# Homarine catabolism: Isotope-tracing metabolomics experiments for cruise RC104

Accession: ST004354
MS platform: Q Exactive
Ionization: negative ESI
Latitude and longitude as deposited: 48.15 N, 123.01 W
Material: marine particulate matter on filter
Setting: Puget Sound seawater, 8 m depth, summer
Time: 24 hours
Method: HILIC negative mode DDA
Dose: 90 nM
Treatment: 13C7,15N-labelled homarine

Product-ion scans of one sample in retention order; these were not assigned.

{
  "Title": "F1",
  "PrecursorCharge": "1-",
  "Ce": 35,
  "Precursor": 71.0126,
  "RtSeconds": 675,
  "ions": [[67.2031,3],[68.1520,3],[69.3813,3],[71.0127,100]]
}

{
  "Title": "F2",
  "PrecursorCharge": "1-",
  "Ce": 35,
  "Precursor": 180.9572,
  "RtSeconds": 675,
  "ions": [[61.9871,5],[74.9606,4],[74.9926,100],[75.9935,2],[80.9156,6],[95.9749,2],[106.9891,2],[140.9646,42],[158.9753,17],[180.9574,3]]
}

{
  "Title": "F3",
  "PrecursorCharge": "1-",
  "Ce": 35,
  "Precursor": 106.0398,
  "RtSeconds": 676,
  "ions": [[59.9953,3],[64.0181,11],[65.0133,14],[79.0288,1],[87.9241,1],[102.9222,1],[103.9191,2],[106.0399,100]]
}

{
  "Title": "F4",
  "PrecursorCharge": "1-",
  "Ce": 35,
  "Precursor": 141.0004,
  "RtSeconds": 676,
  "ions": [[63.9612,11],[74.9926,100],[75.9934,2],[93.0334,2],[120.0276,2],[141.0005,8]]
}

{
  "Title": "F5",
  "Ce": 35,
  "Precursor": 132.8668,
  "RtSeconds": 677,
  "ions": [[65.0133,1],[91.0290,1],[93.0003,2],[106.0399,1],[132.8669,100]]
}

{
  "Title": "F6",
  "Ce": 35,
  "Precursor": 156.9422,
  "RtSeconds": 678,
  "ions": [[74.9926,3],[78.9721,1],[90.9702,100],[92.0493,2],[93.0528,9],[113.0197,2],[130.0401,2],[156.9425,6]]
}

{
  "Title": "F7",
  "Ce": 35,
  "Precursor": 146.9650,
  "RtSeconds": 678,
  "ions": [[61.9871,100],[85.0283,2],[87.0075,3],[103.9190,1],[105.0446,1]]
}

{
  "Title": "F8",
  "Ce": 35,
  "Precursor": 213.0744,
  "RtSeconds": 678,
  "ions": [[63.9612,10],[64.9690,21],[92.0493,4],[93.0527,3],[136.0428,2],[141.0006,4],[142.0041,5],[147.0999,7],[149.1156,11],[213.0780,100]]
}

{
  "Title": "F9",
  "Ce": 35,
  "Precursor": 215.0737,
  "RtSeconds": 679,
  "ions": [[65.9570,11],[66.9649,20],[93.0528,4],[143.9998,4],[144.0082,5],[147.0998,8],[148.9610,21],[149.1156,11],[174.9405,5],[215.0737,100]]
}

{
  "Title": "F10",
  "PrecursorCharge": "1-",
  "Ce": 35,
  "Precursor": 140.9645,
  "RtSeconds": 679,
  "ions": [[59.0127,2],[63.9613,9],[70.0031,1],[72.9571,2],[73.0347,2],[74.9927,100],[75.9934,2],[97.0396,3],[130.9339,2]]
}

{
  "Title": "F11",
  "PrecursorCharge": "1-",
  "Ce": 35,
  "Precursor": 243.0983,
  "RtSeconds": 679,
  "ions": [[73.0284,13],[81.0446,18],[109.0759,7],[122.0600,8],[149.0712,100],[156.9424,5],[166.0737,4],[167.0818,7],[217.8709,9],[243.0986,32]]
}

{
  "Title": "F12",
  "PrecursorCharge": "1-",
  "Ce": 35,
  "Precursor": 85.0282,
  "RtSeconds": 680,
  "ions": [[64.8930,10],[67.0370,9],[85.0283,100]]
}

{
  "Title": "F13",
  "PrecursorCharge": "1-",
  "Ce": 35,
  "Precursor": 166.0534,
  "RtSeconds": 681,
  "ions": [[61.9872,1],[79.9562,47],[80.9157,1],[80.9640,6],[90.0088,1],[122.0320,3],[126.0023,1],[154.9680,1],[166.0537,100]]
}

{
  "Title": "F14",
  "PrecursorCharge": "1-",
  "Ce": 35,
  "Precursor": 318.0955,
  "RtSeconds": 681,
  "ions": [[60.9919,16],[78.9579,36],[96.9683,5],[124.0065,7],[124.9997,17],[152.9950,13],[171.0057,100],[182.0580,7],[197.0218,18],[219.9973,15]]
}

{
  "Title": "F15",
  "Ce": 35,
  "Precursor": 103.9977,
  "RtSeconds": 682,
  "ions": [[60.0079,100],[69.9869,15],[71.0630,12]]
}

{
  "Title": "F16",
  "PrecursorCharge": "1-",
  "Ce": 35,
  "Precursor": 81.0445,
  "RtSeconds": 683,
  "ions": [[64.0180,5],[65.0133,18],[81.0446,100]]
}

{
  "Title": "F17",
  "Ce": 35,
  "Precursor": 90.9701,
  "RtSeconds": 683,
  "ions": [[50.0025,2],[59.9661,1],[68.0734,1],[71.9315,1],[74.9896,10],[90.9701,100]]
}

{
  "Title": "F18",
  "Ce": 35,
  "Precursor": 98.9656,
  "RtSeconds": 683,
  "ions": [[52.1907,76],[67.1797,77],[78.9771,77],[80.3336,100],[82.3169,75],[92.5831,80]]
}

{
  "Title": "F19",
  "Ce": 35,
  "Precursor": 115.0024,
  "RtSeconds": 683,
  "ions": [[59.0127,3],[71.0127,100],[71.0491,2],[73.0395,1],[74.9927,3],[115.0025,8]]
}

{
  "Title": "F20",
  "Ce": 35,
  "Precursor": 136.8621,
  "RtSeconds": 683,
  "ions": [[65.9974,1],[93.0333,1],[136.8619,100]]
}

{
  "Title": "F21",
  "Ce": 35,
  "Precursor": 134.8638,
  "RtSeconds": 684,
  "ions": [[75.0076,1],[134.8643,100]]
}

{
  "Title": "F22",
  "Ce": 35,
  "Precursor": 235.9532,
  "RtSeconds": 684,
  "ions": [[61.9871,100],[110.9043,5],[125.0914,6],[156.9425,14],[177.0918,6],[178.0948,9],[192.1152,8],[209.9238,8],[210.0140,6],[226.9006,8]]
}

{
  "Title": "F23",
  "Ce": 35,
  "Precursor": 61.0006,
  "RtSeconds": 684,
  "ions": [[60.9919,100]]
}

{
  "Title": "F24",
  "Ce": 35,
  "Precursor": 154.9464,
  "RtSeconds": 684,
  "ions": [[78.9721,2],[79.9799,4],[92.0494,28],[93.9592,1],[154.9465,100]]
}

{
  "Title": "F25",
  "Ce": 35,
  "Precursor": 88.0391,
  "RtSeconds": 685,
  "ions": [[50.0771,3],[55.0470,2],[88.0392,100]]
}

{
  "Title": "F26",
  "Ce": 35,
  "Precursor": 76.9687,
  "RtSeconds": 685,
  "ions": [[59.9661,4],[76.9688,100]]
}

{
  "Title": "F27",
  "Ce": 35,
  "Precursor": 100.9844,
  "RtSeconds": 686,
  "ions": [[51.9515,21],[56.9946,100],[58.0286,76],[60.9920,50],[70.0246,21],[72.9584,24],[73.0046,24],[74.9926,83],[85.0616,26]]
}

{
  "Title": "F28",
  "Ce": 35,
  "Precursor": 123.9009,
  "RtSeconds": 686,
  "ions": [[64.9691,3],[79.9562,100],[80.9638,2],[106.9798,4],[123.9010,15]]
}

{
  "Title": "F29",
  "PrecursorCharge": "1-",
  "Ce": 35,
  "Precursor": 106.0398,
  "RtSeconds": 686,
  "ions": [[59.9953,3],[64.0181,10],[65.0133,13],[72.1016,1],[85.0280,1],[94.9702,1],[102.9223,2],[103.9191,3],[106.0399,100]]
}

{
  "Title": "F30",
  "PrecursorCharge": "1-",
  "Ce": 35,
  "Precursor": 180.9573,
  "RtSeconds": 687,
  "ions": [[61.9871,4],[74.9926,100],[78.9579,11],[80.9156,13],[95.9749,6],[106.9892,4],[124.0064,4],[140.9646,41],[158.9752,14],[180.9576,3]]
}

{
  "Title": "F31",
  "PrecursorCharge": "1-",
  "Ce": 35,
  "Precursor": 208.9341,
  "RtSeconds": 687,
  "ions": [[61.9872,30],[78.9578,6],[79.9560,5],[94.9797,18],[121.0286,13],[124.0063,100],[152.9260,3],[154.9462,6],[165.0186,6],[172.9572,8]]
}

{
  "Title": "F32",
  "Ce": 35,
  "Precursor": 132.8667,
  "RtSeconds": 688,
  "ions": [[93.0002,2],[132.8669,100]]
}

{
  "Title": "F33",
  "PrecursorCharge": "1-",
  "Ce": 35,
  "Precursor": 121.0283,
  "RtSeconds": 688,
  "ions": [[51.0011,9],[52.8927,8],[65.9974,24],[93.0334,46],[94.0286,15],[94.9919,32],[121.0286,100]]
}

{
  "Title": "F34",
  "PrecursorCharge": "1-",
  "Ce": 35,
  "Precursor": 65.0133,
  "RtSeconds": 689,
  "ions": [[52.2870,1],[61.9994,1],[65.0133,100]]
}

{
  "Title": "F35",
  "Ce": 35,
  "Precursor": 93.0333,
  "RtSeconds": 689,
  "ions": [[65.0133,2],[65.0385,2],[65.9974,1],[73.0103,6],[74.9895,2],[76.9867,1],[90.9702,1],[93.0334,100]]
}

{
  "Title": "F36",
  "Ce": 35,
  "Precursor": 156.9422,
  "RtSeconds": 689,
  "ions": [[74.9926,2],[90.9702,100],[92.0494,2],[93.0527,11],[95.0603,5],[130.0401,2],[134.9603,1],[134.9722,3],[138.9697,2],[156.9431,16]]
}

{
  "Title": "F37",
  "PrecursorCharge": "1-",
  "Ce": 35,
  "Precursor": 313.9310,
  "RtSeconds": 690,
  "ions": [[61.9871,100],[124.0061,2],[128.0313,1],[188.0188,1],[219.8981,2],[232.9248,2]]
}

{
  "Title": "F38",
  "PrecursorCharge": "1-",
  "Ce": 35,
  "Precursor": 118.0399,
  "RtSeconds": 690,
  "ions": [[64.0180,36],[65.0133,40],[65.8866,27],[72.0078,48],[73.0999,30],[74.0235,100],[82.0969,29],[91.0289,51],[100.9246,29],[118.0399,91]]
}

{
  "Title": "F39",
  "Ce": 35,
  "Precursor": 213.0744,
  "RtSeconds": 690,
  "ions": [[63.9613,9],[64.9691,19],[92.0494,3],[93.0528,3],[136.0428,2],[141.0006,3],[142.0043,4],[147.1000,7],[149.1156,12],[213.0781,100]]
}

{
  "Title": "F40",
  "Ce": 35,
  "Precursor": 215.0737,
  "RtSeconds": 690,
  "ions": [[65.9570,11],[66.9649,22],[143.9998,5],[144.0082,5],[147.1000,8],[148.9610,14],[149.1156,13],[174.9405,4],[196.9243,4],[215.0737,100]]
}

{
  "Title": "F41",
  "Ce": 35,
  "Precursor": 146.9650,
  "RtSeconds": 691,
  "ions": [[61.9872,100],[85.0283,4],[87.0075,6],[105.0448,2],[109.9734,2]]
}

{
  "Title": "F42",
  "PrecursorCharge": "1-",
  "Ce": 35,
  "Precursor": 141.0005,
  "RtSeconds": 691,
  "ions": [[63.9612,14],[69.9331,3],[70.0101,3],[73.0056,3],[73.0405,3],[74.9926,100],[75.9935,3],[93.0334,3],[99.0553,3],[141.0007,11]]
}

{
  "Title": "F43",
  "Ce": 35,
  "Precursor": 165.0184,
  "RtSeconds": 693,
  "ions": [[59.0126,2],[75.0076,22],[79.9562,5],[82.0399,5],[90.9702,52],[121.0284,100],[129.0184,3],[149.0086,10],[153.9715,2],[165.0191,14]]
}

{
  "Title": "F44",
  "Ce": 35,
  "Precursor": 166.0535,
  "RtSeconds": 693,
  "ions": [[79.9562,49],[80.9156,1],[80.9640,5],[90.0085,1],[121.0283,1],[122.0318,5],[124.0505,1],[126.0022,1],[154.9677,2],[166.0536,100]]
}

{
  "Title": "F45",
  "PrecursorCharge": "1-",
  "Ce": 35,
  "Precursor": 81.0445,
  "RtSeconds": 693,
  "ions": [[64.0181,5],[65.0134,17],[81.0446,100]]
}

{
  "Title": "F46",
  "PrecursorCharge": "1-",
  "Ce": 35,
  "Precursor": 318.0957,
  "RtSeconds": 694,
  "ions": [[60.9919,21],[61.9872,13],[78.9578,51],[96.9683,9],[124.9998,20],[152.9948,23],[171.0056,100],[197.0212,24],[219.0950,11],[219.1075,12]]
}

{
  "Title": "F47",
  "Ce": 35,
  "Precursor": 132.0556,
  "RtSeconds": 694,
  "ions": [[65.0134,15],[67.0290,71],[70.0462,11],[70.0846,10],[81.0446,15],[91.0291,100],[93.0001,21],[105.0447,32],[125.0167,11],[132.0558,83]]
}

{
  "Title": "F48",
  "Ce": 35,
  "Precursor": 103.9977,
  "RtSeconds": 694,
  "ions": [[60.0079,100],[87.9645,15],[96.0882,11]]
}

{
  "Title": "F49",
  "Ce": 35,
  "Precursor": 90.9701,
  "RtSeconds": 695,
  "ions": [[50.0024,2],[59.9661,1],[72.0974,1],[73.9988,1],[74.9896,9],[90.9701,100]]
}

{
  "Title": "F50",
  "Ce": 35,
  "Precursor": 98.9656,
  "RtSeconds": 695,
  "ions": [[66.8899,100],[82.9528,95]]
}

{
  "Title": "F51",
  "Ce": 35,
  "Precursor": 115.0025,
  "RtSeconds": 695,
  "ions": [[71.0126,100],[71.0490,3],[73.0395,3],[73.0880,1],[74.9926,4],[115.0023,8]]
}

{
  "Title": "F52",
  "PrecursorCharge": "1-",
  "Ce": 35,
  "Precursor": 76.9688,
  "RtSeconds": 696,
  "ions": [[59.9661,4],[76.9688,100]]
}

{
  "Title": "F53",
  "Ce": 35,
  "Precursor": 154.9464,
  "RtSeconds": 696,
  "ions": [[78.9721,1],[79.9800,2],[92.0494,15],[154.9465,100]]
}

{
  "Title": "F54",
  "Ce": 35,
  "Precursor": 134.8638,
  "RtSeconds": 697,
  "ions": [[75.0075,1],[94.9794,1],[134.8643,100]]
}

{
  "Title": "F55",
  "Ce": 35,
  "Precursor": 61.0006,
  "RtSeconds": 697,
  "ions": [[60.9919,100]]
}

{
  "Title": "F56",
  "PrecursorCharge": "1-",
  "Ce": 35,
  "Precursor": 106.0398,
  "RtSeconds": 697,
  "ions": [[59.9953,4],[64.0181,11],[64.8869,1],[65.0133,16],[82.0601,1],[102.9223,1],[103.9189,3],[106.0399,100]]
}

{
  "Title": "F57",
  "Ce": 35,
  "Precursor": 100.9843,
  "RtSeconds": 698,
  "ions": [[50.0650,15],[56.9946,100],[58.0287,61],[60.9920,58],[73.0800,18],[73.0946,20],[74.9926,52],[94.0069,16]]
}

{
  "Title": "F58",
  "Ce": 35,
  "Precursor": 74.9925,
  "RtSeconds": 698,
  "ions": [[59.9661,2],[69.9782,1],[72.9919,1],[74.9926,100]]
}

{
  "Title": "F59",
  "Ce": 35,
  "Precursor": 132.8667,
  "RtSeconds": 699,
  "ions": [[74.9895,1],[93.0002,3],[132.8669,100]]
}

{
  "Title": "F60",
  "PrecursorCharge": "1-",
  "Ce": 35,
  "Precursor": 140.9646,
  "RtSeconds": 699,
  "ions": [[56.0682,1],[63.9613,10],[69.9250,2],[72.9246,2],[74.9926,100],[93.0335,2],[101.0622,1],[126.0245,1]]
}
